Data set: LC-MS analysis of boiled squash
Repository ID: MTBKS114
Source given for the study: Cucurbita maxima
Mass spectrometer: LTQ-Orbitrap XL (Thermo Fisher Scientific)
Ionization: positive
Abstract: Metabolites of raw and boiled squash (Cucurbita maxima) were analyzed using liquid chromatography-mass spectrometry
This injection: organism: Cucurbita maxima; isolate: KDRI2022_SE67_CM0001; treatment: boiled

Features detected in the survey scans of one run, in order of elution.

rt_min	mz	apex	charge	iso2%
18.30	372.259	1.3e5	1	-
18.30	439.731	8.3e4	2	-
18.30	344.228	6.3e4	-	-
18.33	408.180	2.5e5	1	-
18.33	191.978	7.3e4	-	-
18.36	187.133	2.3e5	-	-
18.36	367.196	1.7e5	-	-
18.36	433.134	1.5e5	-	-
18.36	384.223	1.1e5	-	-
18.36	205.143	8.9e4	-	-
18.36	412.254	6.1e4	-	-
18.39	279.137	5.1e5	1	4
18.39	149.074	1.9e5	-	-
18.39	324.195	1.6e5	1	-
18.39	261.127	7.9e4	-	-
18.41	278.197	1.0e5	-	-
18.41	130.008	9.4e4	-	-
18.41	147.044	6.2e4	-	-
18.44	235.175	1.6e5	-	-
18.44	676.354	9.6e4	1	-
18.44	295.165	6.7e4	-	-
18.44	262.118	6.5e4	-	-
18.47	648.324	3.1e5	2	-
18.47	344.134	1.8e5	1	-
18.47	554.150	6.1e4	-	-
18.50	211.133	1.9e5	-	-
18.50	408.223	1.2e5	1	-
18.50	391.196	6.5e4	-	-
18.53	623.310	8.8e4	-	-
18.53	623.059	7.6e4	2	-
18.53	453.136	6.7e4	-	-
18.56	269.102	2.2e5	1	-
18.56	448.181	1.6e5	-	-
18.56	222.076	1.4e5	-	-
18.56	401.155	6.0e4	-	-
18.59	408.180	8.4e4	-	-
18.61	425.142	3.6e5	1	-
18.61	822.339	2.8e5	1	-
18.61	1011.434	2.1e5	1	16
18.61	403.160	1.7e5	1	-
18.61	427.118	1.7e5	1	-
18.61	259.081	1.1e5	-	-
18.61	355.171	1.0e5	-	-
18.61	229.043	9.6e4	-	-
18.61	462.197	9.4e4	1	-
18.61	827.294	9.3e4	-	-
18.61	383.206	8.8e4	-	-
18.61	674.663	6.1e4	3	-
18.64	239.128	2.4e5	1	-
18.64	1011.491	2.1e5	2	-
18.64	221.057	1.1e5	-	-
18.64	441.115	9.7e4	-	-
18.64	446.238	6.4e4	-	-
18.67	401.180	4.9e5	1	-
18.67	564.301	1.7e5	1	-
18.67	547.275	1.4e5	1	-
18.67	367.211	1.0e5	1	-
18.67	333.206	7.8e4	-	-
18.72	400.218	3.1e5	1	-
18.72	758.359	1.3e5	-	-
18.72	302.207	1.3e5	-	-
18.72	396.186	1.1e5	-	-
18.72	376.179	1.1e5	-	-
18.72	461.181	6.8e4	1	-
18.72	217.107	6.6e4	-	-
18.75	317.211	1.1e5	-	-
18.78	133.065	4.1e5	-	-
18.78	384.186	1.7e5	1	-
18.78	349.149	1.6e5	1	-
18.78	335.222	1.3e5	1	-
18.78	217.097	7.8e4	-	-
18.81	441.233	2.8e5	1	-
18.81	458.259	7.6e4	-	-
18.81	235.170	6.6e4	-	-
18.84	762.275	2.5e5	1	-
18.84	675.322	1.3e5	1	-
18.84	854.402	1.0e5	1	-
18.84	645.272	1.0e5	-	-
18.84	657.312	7.5e4	1	-
18.84	217.155	6.9e4	-	-
18.87	834.376	2.0e5	1	-
18.87	138.055	1.0e5	-	-
18.87	320.124	8.6e4	-	-
18.89	412.218	1.3e5	1	-
18.89	708.344	1.3e5	1	-
18.89	343.175	7.5e4	-	-
18.92	130.159	4.3e5	1	-
18.92	691.317	3.3e5	1	6
18.92	506.223	1.2e5	-	-
18.92	785.371	8.3e4	-	-
18.95	471.186	1.5e5	1	-
18.95	489.196	1.3e5	1	-
18.98	400.217	2.4e5	1	-
18.98	546.291	9.7e4	-	-
18.98	408.132	6.1e4	-	-
19.01	448.181	1.2e5	1	-
19.01	245.186	7.8e4	-	-
19.01	700.281	6.4e4	1	-
19.04	114.091	1.8e5	-	-
19.04	416.285	9.6e4	-	-
19.04	508.282	7.4e4	-	-
19.04	388.254	7.3e4	-	-
19.04	652.228	6.2e4	-	-
19.07	562.286	2.7e5	1	4
19.07	349.201	2.1e5	1	-
19.07	365.196	2.0e5	1	-
19.07	383.206	1.1e5	1	-
19.07	174.112	8.1e4	-	-
19.07	219.170	6.8e4	-	-
19.10	393.129	5.7e5	1	-
19.10	719.297	1.5e5	1	-
19.10	736.324	1.3e5	1	-
19.13	217.097	1.7e5	-	-
19.13	441.233	1.3e5	-	-
19.16	235.176	1.3e5	-	-
19.16	248.113	1.2e5	-	-
19.16	447.140	1.0e5	-	-
19.18	548.306	5.4e5	1	-
19.18	132.102	5.3e5	-	-
19.18	531.280	4.8e5	1	-
19.18	355.171	4.5e5	1	-
19.18	351.217	2.9e5	1	-
19.18	176.092	1.1e5	-	-
19.18	835.353	1.0e5	1	-
19.18	333.206	8.3e4	-	-
19.18	553.262	7.0e4	1	42
19.18	576.338	6.6e4	1	-
19.18	360.126	6.4e4	-	-
19.18	486.686	6.4e4	2	-
19.21	820.317	1.6e5	1	-
19.21	107.049	1.4e5	-	-
19.21	986.482	9.1e4	2	-
19.27	235.187	1.1e5	-	-
19.27	227.128	1.1e5	-	-
19.27	430.228	7.8e4	-	-
19.30	108.052	1.3e5	-	-
19.32	545.259	2.2e5	1	-
19.32	562.286	1.2e5	-	-
19.32	219.123	9.2e4	-	-
19.32	857.302	8.8e4	-	-
19.32	383.206	8.0e4	-	-
19.35	261.087	2.2e5	1	-
19.35	435.150	2.1e5	1	-
19.35	1018.500	1.9e5	2	-
19.35	816.386	1.8e5	1	-
19.35	850.371	1.8e5	1	-
19.35	295.102	1.7e5	-	-
19.35	487.139	1.7e5	1	-
19.35	455.131	1.6e5	1	25
19.35	428.249	1.6e5	1	-
19.35	213.091	1.3e5	-	-
19.35	1025.449	1.1e5	1	23
19.35	398.202	1.0e5	-	-
19.35	405.173	1.0e5	-	-
19.35	420.186	9.2e4	1	-
19.35	251.149	9.0e4	-	-
19.35	855.326	9.0e4	1	-
19.35	821.342	8.7e4	1	-
19.35	228.065	7.8e4	-	-
19.35	677.255	7.1e4	-	-
19.35	383.191	7.1e4	-	-
19.35	517.100	6.9e4	1	-
19.35	524.095	6.3e4	1	38
19.40	552.301	8.4e4	-	-
19.43	377.145	3.7e5	1	-
19.43	349.128	2.4e5	1	-
19.43	163.075	1.2e5	-	-
19.43	568.296	9.7e4	-	-
19.43	521.202	8.5e4	1	-
19.43	556.239	7.2e4	1	-
19.46	209.154	4.8e5	1	-
19.46	334.140	4.2e5	1	-
19.49	613.270	5.4e5	1	-
19.49	630.297	3.0e5	1	-
19.49	406.243	1.8e5	1	-
19.49	289.164	1.8e5	-	-
19.49	451.217	1.5e5	1	-
19.49	635.252	7.0e4	-	-
19.49	434.275	6.3e4	-	-
19.52	562.249	4.1e5	1	-
19.52	404.155	6.2e4	-	-
19.55	691.317	3.1e5	1	-
19.55	349.201	2.1e5	1	-
19.55	385.222	1.3e5	-	-
19.55	333.206	1.2e5	-	-
19.55	402.248	1.1e5	-	-
19.55	708.344	1.0e5	1	-
19.55	337.139	6.9e4	-	-
19.55	1153.540	6.2e4	2	-
19.60	964.396	4.6e5	1	10
19.63	391.196	2.2e5	1	-
19.63	291.174	1.5e5	-	-
19.63	248.113	1.4e5	-	-
19.63	229.143	6.4e4	-	-
19.66	791.333	2.5e5	1	-
19.66	808.360	2.1e5	1	5
19.66	404.228	1.2e5	1	-
19.66	700.354	1.1e5	1	-
19.66	235.187	1.1e5	-	-
19.66	191.143	6.8e4	-	-
